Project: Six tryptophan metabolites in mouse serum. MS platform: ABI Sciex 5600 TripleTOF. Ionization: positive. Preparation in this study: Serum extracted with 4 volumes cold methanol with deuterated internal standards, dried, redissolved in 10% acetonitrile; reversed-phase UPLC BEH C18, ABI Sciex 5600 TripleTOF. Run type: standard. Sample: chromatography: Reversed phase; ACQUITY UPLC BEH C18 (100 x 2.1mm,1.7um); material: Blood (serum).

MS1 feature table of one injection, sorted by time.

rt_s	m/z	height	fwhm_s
934	610.4707	1.4e3	26
936	697.5256	1.4e3	21
936	796.5248	1.1e3	14
936	601.5131	6.5e2	21
939	807.0634	1.5e3	55
939	648.4165	1.4e3	19
939	401.7627	1.3e3	10
939	894.5408	1.3e3	31
941	339.1625	1.2e3	38
943	397.1832	1.6e3	71
943	812.0289	1.6e3	12
943	580.3575	1.5e3	29
943	822.6128	1.4e3	24
943	506.3614	1.2e3	43
943	213.1094	8.7e2	43
946	397.3840	1.5e3	14
946	874.5917	1.4e3	33
946	402.7728	1.3e3	29
946	884.5103	1.2e3	19
946	447.3821	1.1e3	17
946	898.4598	6.7e2	21
948	884.5282	1.3e3	17
948	583.3490	9.3e2	17
950	852.5337	1.6e3	21
950	814.0476	1.3e3	40
950	836.5903	1.1e3	19
953	857.5755	1.6e3	36
953	824.0354	1.4e3	57
953	840.5852	1.2e3	19
953	383.7867	1.0e3	21
955	397.3808	1.3e3	17
955	313.9033	7.1e2	19
958	762.5056	1.3e3	17
958	806.0721	1.2e3	21
958	182.9614	1.2e3	69
958	444.7524	1.0e3	14
960	827.0331	1.1e3	26
960	636.3907	9.9e2	26
960	195.1001	8.2e2	26
962	853.5371	1.2e3	17
965	580.3624	1.4e3	14
967	503.5031	1.5e3	36
967	388.1672	1.2e3	10
967	402.7667	1.2e3	12
967	143.9586	9.8e2	219
967	98.9607	7.9e2	48
969	411.7681	1.2e3	17
969	701.3390	1.1e3	17
969	814.5325	8.5e2	17
972	757.1595	1.6e3	7
972	403.7751	1.5e3	12
972	772.4704	1.3e3	76
972	836.5184	1.1e3	24
974	774.0462	1.6e3	14
974	421.2469	1.1e3	33
977	706.4737	1.6e3	19
977	352.7908	1.3e3	24
977	443.3314	1.3e3	31
979	420.7605	8.5e2	14
981	909.4932	1.5e3	17
981	331.2092	1.3e3	17
981	273.1681	8.4e2	24
981	182.9604	7.9e2	10
984	480.3357	1.4e3	26
984	401.7594	1.0e3	21
984	283.2639	9.5e2	21
984	416.2832	8.7e2	33
984	904.5676	8.5e2	14
986	824.5278	1.5e3	14
986	840.5711	1.3e3	14
986	798.5294	1.3e3	21
986	664.4612	1.2e3	17
988	930.5711	1.4e3	21
988	839.5659	1.3e3	21
988	784.0214	1.0e3	14
991	796.5735	1.4e3	17
991	898.4624	1.4e3	26
993	397.1801	1.6e3	17
996	902.5314	1.3e3	19
996	361.2729	9.5e2	21
998	591.3906	1.3e3	24
998	409.7489	1.2e3	19
1000	741.5340	1.5e3	17
1000	371.2666	1.4e3	17
1000	857.5759	1.4e3	17
1000	826.6069	1.1e3	17
1000	676.4168	1.0e3	24
1000	841.5081	7.1e2	24
1003	777.5474	1.6e3	21
1003	472.7282	7.6e2	14
1005	846.5992	1.6e3	19
1005	415.7792	1.5e3	26
1005	370.3552	8.1e2	17
1010	682.4616	1.0e3	14
1010	748.5211	7.3e2	14
1010	271.1490	5.9e2	19
1012	353.1573	9.0e2	14
1015	570.4583	1.3e3	17
1015	724.5355	1.2e3	21
1015	690.4770	1.1e3	19
